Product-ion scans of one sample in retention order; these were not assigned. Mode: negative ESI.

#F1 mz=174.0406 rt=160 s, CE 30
93.0240 / 0.83
136.0543 / 1.00

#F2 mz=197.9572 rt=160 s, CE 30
42.0047 / 0.19
57.9716 / 0.07
61.9886 / 1.00
65.0159 / 0.08
112.0094 / 0.21
144.8720 / 0.47
162.8425 / 0.87

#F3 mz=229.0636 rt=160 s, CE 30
41.0039 / 0.25
46.9969 / 0.25
71.0159 / 0.46
87.0089 / 0.14
99.0068 / 0.14
111.0092 / 0.30
112.9860 / 1.00

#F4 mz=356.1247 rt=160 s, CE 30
86.0245 / 0.37
112.0384 / 0.13
123.9526 / 0.18
132.0456 / 0.75
170.0631 / 0.26
170.0723 / 0.26
172.0724 / 0.47
181.0542 / 0.21
187.0829 / 0.79
200.0663 / 0.34
224.0768 / 0.06
301.9297 / 1.00

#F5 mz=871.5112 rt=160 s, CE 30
607.3378 / 0.02
625.3489 / 0.11
835.5317 / 0.01
871.5208 / 1.00

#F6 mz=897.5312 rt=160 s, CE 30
611.1772 / 0.01
633.3525 / 0.01
736.2273 / 0.04
861.5560 / 0.02
861.5853 / 0.02
897.5364 / 1.00

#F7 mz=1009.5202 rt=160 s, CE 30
397.1365 / 0.01
673.3309 / 0.01
897.5118 / 0.04
897.5439 / 0.04
973.5544 / 0.05
1009.5314 / 1.00

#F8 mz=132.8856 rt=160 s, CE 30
132.8674 / 0.21
132.8890 / 1.00

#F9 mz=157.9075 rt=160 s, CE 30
61.9892 / 1.00

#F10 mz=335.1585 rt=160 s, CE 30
65.9989 / 0.10
116.0772 / 0.07
143.1199 / 0.07
255.0125 / 0.10
260.9189 / 1.00
262.9195 / 0.40

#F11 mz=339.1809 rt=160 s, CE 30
42.0011 / 0.23
59.0161 / 0.63
123.0831 / 0.91
130.0893 / 0.80
148.0077 / 1.00
167.0652 / 0.15
276.9674 / 0.20

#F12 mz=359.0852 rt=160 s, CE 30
59.0123 / 0.39
112.0451 / 0.12
133.0373 / 0.07
133.0462 / 0.20
154.0425 / 0.71
166.0175 / 0.55
217.0123 / 0.25
223.0686 / 0.17
279.1121 / 1.00
304.9240 / 0.50

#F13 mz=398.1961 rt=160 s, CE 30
43.0217 / 0.28
57.0328 / 0.33
126.0511 / 0.29
148.0665 / 0.42
206.9687 / 1.00
242.1021 / 0.14

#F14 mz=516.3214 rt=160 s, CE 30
148.0085 / 0.04
466.3271 / 1.00
466.4021 / 0.03

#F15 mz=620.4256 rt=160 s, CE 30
59.0147 / 0.02
173.1206 / 0.02
201.1477 / 0.55
218.1054 / 0.02
283.2393 / 0.10
327.2316 / 0.30
327.2675 / 0.02
418.2794 / 0.04
436.2595 / 0.03
436.2748 / 0.06
466.3282 / 0.11
546.3273 / 0.04
546.3540 / 0.16
620.4270 / 1.00

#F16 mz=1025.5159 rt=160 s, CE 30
397.1185 / 0.01
397.1390 / 0.01
415.1288 / 0.01
415.1488 / 0.02
673.3254 / 0.02
871.4890 / 0.02
971.5279 / 0.02
1025.5226 / 1.00

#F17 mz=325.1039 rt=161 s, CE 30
112.0346 / 1.00
130.0869 / 0.86
130.8892 / 0.14
141.0982 / 0.60
156.0297 / 0.79
169.0945 / 0.66
197.0924 / 0.27

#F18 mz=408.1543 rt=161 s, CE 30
87.9775 / 0.13
90.0402 / 0.07
117.0451 / 0.23
140.9746 / 0.40
144.0539 / 1.00
158.0875 / 0.40
195.9736 / 0.25
246.1362 / 0.38
246.1438 / 0.11

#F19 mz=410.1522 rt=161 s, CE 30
124.0377 / 0.74
130.0925 / 0.48
142.9704 / 0.30
144.0553 / 1.00
159.0548 / 0.42
246.1344 / 0.20
246.9801 / 0.13
320.0827 / 0.22
374.1721 / 0.16
374.2087 / 0.64

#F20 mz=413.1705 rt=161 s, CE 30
65.9937 / 0.37
99.0464 / 0.54
116.0695 / 0.29
117.0502 / 0.78
149.0756 / 0.44
183.0981 / 0.67
237.1124 / 0.69
252.1386 / 1.00

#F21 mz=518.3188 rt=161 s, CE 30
229.0604 / 0.02
248.9810 / 0.02
466.3296 / 1.00
468.3302 / 0.21

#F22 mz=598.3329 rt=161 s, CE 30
218.1021 / 0.08
229.1985 / 0.02
283.2420 / 0.22
285.2489 / 0.05
327.2323 / 1.00
328.2350 / 0.12
329.2455 / 0.09
546.3268 / 0.19
546.3460 / 0.41
548.3541 / 0.18

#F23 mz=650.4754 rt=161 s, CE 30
128.8933 / 0.01
201.1503 / 0.14
283.2426 / 0.02
355.9718 / 0.02
466.3215 / 0.05
614.2260 / 0.14
650.4759 / 1.00

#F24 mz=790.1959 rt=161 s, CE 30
575.4769 / 0.34
609.1613 / 0.08
610.1883 / 0.23
611.1584 / 0.19
612.1724 / 0.18
647.1338 / 1.00
647.1617 / 0.42
650.4582 / 0.08
661.1510 / 0.04
790.2026 / 0.99

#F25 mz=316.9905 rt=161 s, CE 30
116.9276 / 1.00
144.8736 / 0.56
146.8641 / 0.84

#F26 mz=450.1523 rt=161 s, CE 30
87.0062 / 0.26
112.0422 / 0.82
122.0639 / 0.23
154.0117 / 0.26
175.0520 / 0.28
182.0411 / 0.19
193.1004 / 0.78
200.0503 / 0.50
235.0684 / 0.11
289.0171 / 0.48
289.0272 / 0.24
376.1922 / 0.54
414.2061 / 1.00
414.2198 / 0.71

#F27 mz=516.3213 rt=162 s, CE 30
148.0069 / 0.02
466.3270 / 1.00

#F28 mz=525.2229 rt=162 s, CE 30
119.0279 / 0.13
140.0192 / 0.36
189.0653 / 0.34
278.1526 / 0.41
278.1606 / 0.87
278.1689 / 0.82
318.1552 / 0.76
364.1984 / 0.70
466.3329 / 0.53
475.3481 / 1.00
489.3150 / 0.27

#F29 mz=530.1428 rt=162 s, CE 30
70.0314 / 0.02
148.0070 / 0.21
198.0398 / 0.04
201.0748 / 0.07
208.1264 / 0.02
224.0682 / 0.06
244.0820 / 0.06
255.2323 / 0.64
279.0919 / 0.08
326.1208 / 0.05
328.9894 / 0.02
480.3081 / 1.00
494.2263 / 0.31

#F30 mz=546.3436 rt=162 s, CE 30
207.9559 / 0.04
218.1019 / 0.11
236.1195 / 0.04
283.2371 / 0.07
283.2536 / 0.08
327.2280 / 0.27
327.2477 / 0.04
332.2721 / 0.04
480.3483 / 0.07
494.3592 / 1.00
494.3840 / 0.08
496.3613 / 0.22
496.3773 / 0.05
510.3103 / 0.11

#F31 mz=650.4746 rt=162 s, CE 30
201.1508 / 0.13
237.0562 / 0.02
356.9879 / 0.02
436.2818 / 0.01
466.3684 / 0.01
612.1852 / 0.04
614.1554 / 0.03
614.2250 / 0.09
614.3223 / 0.02
650.4775 / 1.00

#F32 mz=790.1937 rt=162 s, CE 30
581.1610 / 0.10
583.1644 / 0.08
609.1577 / 0.12
610.1462 / 0.05
610.1720 / 0.06
611.1494 / 0.11
612.1778 / 0.07
646.1200 / 0.10
647.1035 / 0.15
647.1359 / 1.00
662.2087 / 0.12
664.1493 / 0.09
736.2448 / 0.06
790.1971 / 0.89

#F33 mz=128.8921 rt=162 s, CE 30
128.8930 / 1.00

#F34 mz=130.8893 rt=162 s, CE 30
130.8887 / 1.00

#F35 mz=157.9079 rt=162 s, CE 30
61.9889 / 1.00

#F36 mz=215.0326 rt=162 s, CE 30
112.0175 / 1.00

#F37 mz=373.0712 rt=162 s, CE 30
107.0002 / 0.03
112.0364 / 0.03
141.0682 / 0.03
147.0459 / 0.02
166.0137 / 1.00
212.0573 / 0.15
221.0418 / 0.05
233.0450 / 0.02
275.0386 / 0.03
319.0775 / 0.03

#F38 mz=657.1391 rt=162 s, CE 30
140.0130 / 0.01
517.1405 / 0.02
519.1735 / 0.01
527.2305 / 0.01
527.2571 / 0.03
545.1667 / 0.01
546.1484 / 0.04
562.1530 / 0.06
577.1765 / 0.05
577.2570 / 0.02
582.1274 / 0.01
621.0973 / 0.01
621.1575 / 0.06
657.1394 / 1.00

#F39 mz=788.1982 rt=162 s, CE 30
533.1486 / 0.08
581.1510 / 0.10
581.1730 / 0.07
597.1714 / 0.05
609.1564 / 0.46
610.1708 / 0.27
645.1378 / 0.91
645.1644 / 0.15
657.1610 / 0.07
659.1627 / 0.11
676.1409 / 0.03
734.2111 / 0.11
752.2071 / 0.05
788.1930 / 1.00

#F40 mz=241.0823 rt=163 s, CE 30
59.0132 / 0.94
84.0095 / 0.28
87.0091 / 1.00
99.0172 / 0.91

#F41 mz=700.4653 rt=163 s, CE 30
201.1473 / 0.06
608.2872 / 0.04
628.4387 / 0.04
650.4726 / 1.00
650.5425 / 0.02

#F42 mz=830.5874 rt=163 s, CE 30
303.2414 / 0.01
331.2625 / 0.02
365.2841 / 0.02
778.5977 / 0.04
780.5907 / 0.51
780.6344 / 0.08
812.5777 / 0.37
830.5967 / 1.00

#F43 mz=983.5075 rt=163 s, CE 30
671.3210 / 0.02
673.3177 / 0.01
830.5900 / 0.02
947.5231 / 0.01
980.3420 / 0.01
983.5090 / 1.00

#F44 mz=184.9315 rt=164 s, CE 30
61.9870 / 0.87
182.9281 / 1.00

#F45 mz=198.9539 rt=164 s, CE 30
43.0001 / 1.00
136.9364 / 0.30
180.9413 / 0.40

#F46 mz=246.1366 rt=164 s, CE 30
41.9997 / 1.00

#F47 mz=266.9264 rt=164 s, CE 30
41.9974 / 0.39
154.0111 / 1.00

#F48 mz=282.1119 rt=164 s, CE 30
42.0011 / 0.54
70.9453 / 0.77
103.9471 / 0.68
145.9568 / 1.00
194.0906 / 0.92

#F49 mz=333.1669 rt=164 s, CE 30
41.9977 / 0.09
42.0038 / 0.02
112.0856 / 0.14
214.9182 / 0.12
258.9197 / 1.00
260.9193 / 0.61

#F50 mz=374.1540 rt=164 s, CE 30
96.9573 / 0.32
109.0420 / 0.20
117.0476 / 0.35
162.8366 / 0.49
166.0140 / 0.42
167.0194 / 1.00

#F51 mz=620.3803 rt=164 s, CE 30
59.0135 / 0.05
173.1150 / 0.07
218.1008 / 0.08
229.1963 / 0.06
236.1165 / 0.07
283.2418 / 0.27
326.1973 / 0.04
327.2329 / 0.81
501.2752 / 0.03
546.3471 / 1.00

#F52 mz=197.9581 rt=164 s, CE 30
42.0041 / 0.44
57.9765 / 0.43
74.9390 / 0.19
86.0131 / 0.42
112.0095 / 0.24
162.8455 / 1.00

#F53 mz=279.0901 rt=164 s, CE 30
43.0028 / 0.07
112.0387 / 0.53
135.0333 / 0.39
144.8645 / 0.40
146.8652 / 0.54
164.0419 / 0.57
224.9451 / 1.00

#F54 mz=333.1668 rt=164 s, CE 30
41.0143 / 0.08
41.9990 / 0.26
52.0199 / 0.03
105.0473 / 0.04
112.0891 / 0.31
155.0950 / 0.09
208.1161 / 0.03
208.1337 / 0.05
240.9039 / 0.03
258.9209 / 1.00
260.9193 / 0.39

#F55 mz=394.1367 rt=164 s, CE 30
86.0254 / 0.02
100.0779 / 0.04
117.0484 / 0.23
133.0415 / 0.03
144.0608 / 1.00
179.0818 / 0.03
187.0770 / 0.03
231.0828 / 0.07
246.1321 / 0.10
246.1452 / 0.17
273.1589 / 0.15
356.2477 / 0.08

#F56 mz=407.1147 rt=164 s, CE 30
41.9994 / 0.03
155.0927 / 0.08
208.1195 / 1.00

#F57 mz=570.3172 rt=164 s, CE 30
140.9796 / 0.05
148.0017 / 0.07
218.1032 / 0.07
236.1091 / 0.07
257.2291 / 0.27
301.2014 / 0.25
301.2238 / 1.00
409.9899 / 0.12
496.3562 / 0.07
520.3201 / 0.32
520.3452 / 0.10
520.3820 / 0.13

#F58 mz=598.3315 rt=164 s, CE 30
218.1019 / 0.07
229.1935 / 0.02
236.1137 / 0.03
283.2386 / 0.14
285.2491 / 0.03
326.1870 / 0.04
327.2302 / 1.00
328.2351 / 0.04
329.2422 / 0.13
501.2826 / 0.07
546.3475 / 0.66
548.3474 / 0.23

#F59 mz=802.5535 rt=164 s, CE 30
365.2725 / 0.07
436.2721 / 0.03
499.6584 / 0.02
671.5238 / 0.08
752.5379 / 0.11
752.5647 / 0.16
784.5131 / 0.02
784.5457 / 0.25
784.6025 / 0.04
802.5541 / 1.00

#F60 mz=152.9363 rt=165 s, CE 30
59.0181 / 0.62
78.9581 / 1.00

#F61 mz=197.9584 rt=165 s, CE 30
42.0052 / 0.40
57.9763 / 0.60
112.0095 / 0.37
160.8475 / 0.22
162.8349 / 1.00

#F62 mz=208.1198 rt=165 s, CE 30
41.0159 / 0.34
41.9987 / 1.00
52.0208 / 0.49
112.0848 / 0.19
112.0897 / 0.09
112.1023 / 0.13

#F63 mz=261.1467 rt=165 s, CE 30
105.0480 / 0.40
242.9003 / 1.00

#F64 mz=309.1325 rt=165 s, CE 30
57.0326 / 0.11
61.9868 / 0.18
107.0480 / 0.24
119.0878 / 0.17
130.0839 / 0.17
163.1131 / 0.29
169.0984 / 0.20
197.1031 / 0.43
214.0983 / 1.00
215.1075 / 0.22
229.1266 / 0.46
233.1159 / 0.23
247.1282 / 0.36
247.1403 / 0.18

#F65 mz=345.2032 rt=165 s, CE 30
107.0495 / 0.33
140.9559 / 0.13
143.1166 / 0.89
169.1266 / 0.14
189.0939 / 0.44
229.1181 / 0.32
247.1340 / 1.00

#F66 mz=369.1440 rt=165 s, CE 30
41.0155 / 0.06
41.9993 / 0.24
105.0445 / 0.03
112.0877 / 0.21
155.0926 / 0.33
166.0966 / 0.02
208.1194 / 1.00

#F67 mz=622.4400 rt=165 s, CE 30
201.1482 / 0.24
201.1594 / 0.06
208.1191 / 0.12
329.2330 / 0.08
329.2495 / 0.05
548.3437 / 0.32
584.3003 / 0.07
595.3303 / 0.17
622.4418 / 1.00

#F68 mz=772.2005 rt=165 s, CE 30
611.1840 / 0.10
623.1670 / 0.05
624.1927 / 0.05
628.1348 / 0.03
643.1617 / 0.35
659.1663 / 0.04
660.1677 / 1.00
664.1984 / 0.03
686.3766 / 0.06
736.2153 / 0.19
736.2471 / 0.17
772.1946 / 0.17

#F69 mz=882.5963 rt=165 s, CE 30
660.1420 / 0.03
660.1880 / 0.10
814.5811 / 0.26
814.6227 / 0.06
830.5929 / 0.11
832.5281 / 0.08
832.6011 / 1.00
832.6382 / 0.17
882.6078 / 0.51

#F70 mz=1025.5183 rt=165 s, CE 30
464.3015 / 0.02
464.3188 / 0.06
832.6244 / 0.05
989.4792 / 0.07
1025.5125 / 1.00

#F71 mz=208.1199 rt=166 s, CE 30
41.0143 / 0.27
42.0010 / 0.88
52.0191 / 0.83
112.0906 / 1.00

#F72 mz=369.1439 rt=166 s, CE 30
41.0151 / 0.08
41.9991 / 0.34
105.0441 / 0.03
112.0877 / 0.20
155.0918 / 0.27
208.1191 / 1.00

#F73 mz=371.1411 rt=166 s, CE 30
41.0146 / 0.06
41.9987 / 0.25
105.0457 / 0.04
112.0872 / 0.12
155.0933 / 0.23
166.0996 / 0.03
177.0670 / 0.02
208.1191 / 1.00
275.0400 / 0.04

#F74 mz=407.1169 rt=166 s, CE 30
155.0929 / 0.09
208.1199 / 1.00

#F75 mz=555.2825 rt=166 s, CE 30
225.0060 / 0.01
555.2842 / 1.00

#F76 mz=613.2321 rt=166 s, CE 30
282.9535 / 0.02
356.9908 / 0.15
374.9973 / 0.03
555.2858 / 1.00
613.2274 / 0.39

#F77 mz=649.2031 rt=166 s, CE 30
356.9900 / 0.13
613.2297 / 1.00

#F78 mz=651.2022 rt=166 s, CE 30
356.9901 / 0.06
358.9855 / 0.04
376.9969 / 0.02
613.2274 / 0.45
615.2282 / 1.00

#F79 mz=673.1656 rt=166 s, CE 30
356.9943 / 0.10
561.1321 / 0.19
578.1886 / 0.22
593.1530 / 0.13
593.2292 / 0.13
593.2498 / 0.16
613.2280 / 0.20
623.4352 / 0.20
637.1544 / 1.00
637.2099 / 0.15
657.4880 / 0.69
657.5103 / 0.24
657.5370 / 0.14
671.0355 / 0.17

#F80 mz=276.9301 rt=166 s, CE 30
155.0683 / 0.12
214.9132 / 0.07
240.9198 / 0.85
258.9182 / 1.00

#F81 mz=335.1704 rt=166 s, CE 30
42.0002 / 0.04
123.0073 / 0.28
144.8697 / 0.20
255.0146 / 0.67
260.9146 / 1.00
262.9994 / 0.18

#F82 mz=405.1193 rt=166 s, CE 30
41.9983 / 0.03
155.0933 / 0.11
208.1195 / 1.00

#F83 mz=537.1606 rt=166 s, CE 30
301.1372 / 0.18
301.1514 / 0.28
347.1334 / 0.15
379.1587 / 1.00
387.1404 / 0.06
406.1760 / 0.16
433.1791 / 0.54
464.3132 / 0.37

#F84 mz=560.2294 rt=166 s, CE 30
112.0385 / 0.02
197.9592 / 0.02
198.9546 / 0.03
199.9459 / 0.04
283.2590 / 0.08
283.2769 / 0.09
360.1588 / 0.04
508.3242 / 0.18
508.3478 / 0.20
508.4042 / 0.10
510.3453 / 0.18
522.2578 / 0.62
524.2552 / 1.00

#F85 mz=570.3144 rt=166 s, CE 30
165.1618 / 0.05
201.0254 / 0.03
218.1023 / 0.03
257.2206 / 0.08
257.2299 / 0.15
301.2181 / 1.00
475.2604 / 0.10
520.3189 / 0.27
520.3422 / 0.31

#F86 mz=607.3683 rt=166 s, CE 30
332.2651 / 0.05
466.3300 / 0.04
492.3450 / 0.68
531.1713 / 0.03
580.3604 / 1.00

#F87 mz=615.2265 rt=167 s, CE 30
340.3261 / 0.11
357.9756 / 0.16
358.9847 / 0.25
555.2838 / 0.48
565.3671 / 0.31
565.4080 / 0.27
615.2188 / 1.00

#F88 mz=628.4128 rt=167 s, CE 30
200.0488 / 0.09
218.1071 / 0.11
236.1092 / 0.02
365.3183 / 0.05
365.3425 / 0.19
409.2881 / 0.10
409.3098 / 1.00

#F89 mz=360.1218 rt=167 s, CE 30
99.0188 / 0.03
112.0073 / 0.03
113.0300 / 0.03
126.0496 / 0.11
141.0293 / 0.04
144.8709 / 0.12
154.0420 / 1.00
155.0475 / 0.66
156.0318 / 0.04
198.0356 / 0.07
199.0361 / 0.07
218.0028 / 0.19
316.0573 / 0.11

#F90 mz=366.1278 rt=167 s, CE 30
42.0011 / 0.29
124.0426 / 1.00

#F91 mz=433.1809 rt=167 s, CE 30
124.0403 / 0.29
143.0655 / 0.31
232.0738 / 0.98
266.0772 / 0.21
379.1500 / 0.25
379.1664 / 1.00

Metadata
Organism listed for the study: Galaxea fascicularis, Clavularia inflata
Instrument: ABI Sciex 6600 TripleTOF
Preparation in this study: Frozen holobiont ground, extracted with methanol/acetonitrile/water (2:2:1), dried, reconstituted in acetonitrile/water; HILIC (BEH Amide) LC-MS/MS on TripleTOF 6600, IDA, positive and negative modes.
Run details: method: HILIC, negative mode; treatment: heat stress (33 °C); time: 72 h; material: whole coral holobiont; chromatography: HILIC; ACQUITY UPLC BEH Amide (100 x 2.1mm,1.7um)
Project: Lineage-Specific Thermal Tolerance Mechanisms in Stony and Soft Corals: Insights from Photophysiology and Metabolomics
